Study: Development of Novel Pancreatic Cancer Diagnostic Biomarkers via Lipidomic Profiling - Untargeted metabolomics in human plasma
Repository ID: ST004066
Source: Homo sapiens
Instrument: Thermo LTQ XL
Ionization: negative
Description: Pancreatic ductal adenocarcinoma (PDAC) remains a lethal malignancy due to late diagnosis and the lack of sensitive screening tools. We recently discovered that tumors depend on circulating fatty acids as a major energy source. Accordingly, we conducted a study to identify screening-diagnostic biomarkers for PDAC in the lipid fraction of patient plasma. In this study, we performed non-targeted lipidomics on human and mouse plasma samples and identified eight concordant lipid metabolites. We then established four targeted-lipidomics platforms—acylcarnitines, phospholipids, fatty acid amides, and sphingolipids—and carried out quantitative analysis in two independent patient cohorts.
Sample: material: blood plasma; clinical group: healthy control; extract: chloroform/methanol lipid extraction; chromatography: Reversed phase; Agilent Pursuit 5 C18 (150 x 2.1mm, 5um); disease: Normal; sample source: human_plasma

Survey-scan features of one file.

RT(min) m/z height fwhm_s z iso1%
9.36 127.0 1.5e4 24 - -
9.40 111.0 2.1e4 32 - -
9.47 855.7 4.6e4 17 1 51
9.51 638.6 1.4e4 7 - -
9.54 219.0 1.2e4 7 - -
9.55 138.0 1.8e4 54 - -
9.69 215.2 1.3e4 5 - -
9.73 157.0 2.2e4 68 - -
9.75 159.1 1.8e4 12 - -
9.75 170.9 1.5e4 34 - -
9.76 384.9 1.7e4 13 - -
9.77 306.9 1.5e4 16 - -
9.84 105.0 1.6e4 19 - -
9.84 242.9 1.4e4 9 - -
9.89 817.6 1.5e4 9 - -
10.05 145.1 2.0e4 139 - -
10.06 384.9 1.6e4 9 - -
10.15 201.1 2.2e4 66 - -
10.18 293.2 1.7e4 23 - -
10.19 113.0 5.2e5 73 - -
10.19 173.1 5.3e4 69 - -
10.19 187.1 2.8e4 67 - -
10.19 159.1 2.3e4 32 - -
10.19 843.7 2.2e4 8 - -
10.42 229.2 1.7e4 62 - -
10.44 181.0 1.3e5 66 - -
10.44 103.0 5.1e4 64 - -
10.44 130.0 3.5e4 61 - -
10.44 105.0 2.0e4 16 - -
10.45 249.0 1.5e5 63 - -
10.45 316.9 6.4e4 38 - -
10.45 238.9 3.7e4 23 - -
10.45 384.9 2.2e4 20 - -
10.45 306.9 2.2e4 18 - -
10.46 242.9 1.9e4 40 - -
10.48 227.0 2.2e4 41 - -
10.48 170.9 2.0e4 22 - -
10.49 175.0 4.0e4 59 - -
10.59 138.0 1.5e4 8 - -
10.72 831.7 5.6e4 16 1 47
10.73 111.0 2.0e4 20 - -
10.73 129.0 1.9e4 16 - -
10.73 163.0 8.7e3 5 - -
10.74 127.0 1.2e4 14 - -
10.76 857.7 8.3e4 16 1 54
10.87 91.0 1.7e4 15 - -
10.99 201.1 1.7e4 17 - -
10.99 138.0 1.6e4 19 - -
10.99 157.0 1.5e4 18 - -
11.23 692.6 3.8e4 12 1 44
11.23 666.6 3.6e4 13 1 44
11.29 682.6 1.5e4 5 - -
11.46 201.1 1.7e4 8 - -
11.62 692.6 1.7e4 7 - -
11.70 201.1 1.8e4 33 - -
11.70 229.2 1.5e4 9 - -
11.74 845.7 1.9e4 11 - -
12.08 145.1 1.7e4 46 - -
12.28 680.6 1.8e4 6 - -
12.29 238.9 5.3e4 58 - -
12.29 384.9 3.4e4 55 - -
12.29 105.0 2.4e4 103 - -
12.31 240.9 1.6e4 14 - -
12.59 306.9 3.6e4 57 - -
12.78 229.2 1.5e4 19 - -
12.79 201.1 1.8e4 54 - -
12.88 859.7 3.0e4 16 - -
12.93 138.0 1.7e4 22 - -
12.93 860.7 1.5e4 8 - -
12.99 145.1 2.0e4 43 - -
13.17 157.0 2.0e4 49 - -
13.48 694.6 4.2e4 16 1 43
13.48 684.6 2.2e4 10 - -
13.59 240.9 1.9e4 10 - -
14.79 240.9 2.0e4 88 - -
15.12 201.1 1.7e4 17 - -
15.13 187.1 2.7e4 203 - -
15.54 201.1 1.6e4 7 - -
15.74 145.1 1.9e4 46 - -
15.74 159.1 1.9e4 8 - -
17.22 228.9 2.1e4 13 - -
17.25 147.0 7.4e4 28 - -
17.33 119.9 4.1e4 29 - -
17.44 240.9 3.2e4 49 - -
17.51 306.9 8.0e4 25 - -
17.53 249.0 5.7e5 10 - -
17.53 181.0 5.0e5 12 - -
17.53 316.9 2.9e5 10 - -
17.53 155.0 1.7e5 63 - -
17.53 238.9 1.3e5 30 - -
17.53 384.9 1.2e5 10 - -
17.53 170.9 6.3e4 47 - -
17.57 362.9 8.5e4 8 - -
17.57 378.9 7.5e4 9 - -
17.62 159.0 5.9e5 7 1 11
17.62 227.0 3.9e5 10 - -
17.62 310.9 1.7e5 17 - -
17.62 295.0 1.5e5 10 - -
17.62 216.9 7.7e4 6 - -
17.63 288.9 1.4e5 5 - -
17.63 148.9 8.1e4 5 - -
17.63 273.0 7.5e4 2 - -
17.65 304.9 7.8e4 5 - -
17.68 191.9 5.9e4 20 - -
17.82 129.0 3.9e4 6 - -
18.25 147.0 1.2e5 66 - -
18.25 344.0 8.4e4 66 - -
18.25 119.9 7.5e4 61 - -
18.43 91.0 5.5e5 5 - -
18.62 91.0 3.4e5 7 - -
18.92 97.0 5.5e4 58 - -
18.96 91.0 3.9e5 2 - -
19.19 232.9 4.3e4 3 - -
19.36 306.9 6.5e4 7 - -
19.49 91.0 5.4e5 4 - -
19.61 232.9 4.5e4 5 - -
19.64 91.0 3.6e5 10 - -
19.64 157.0 5.1e4 5 - -
19.68 306.9 5.5e4 14 - -
19.85 378.9 6.0e4 28 - -
19.86 306.9 4.9e4 7 - -
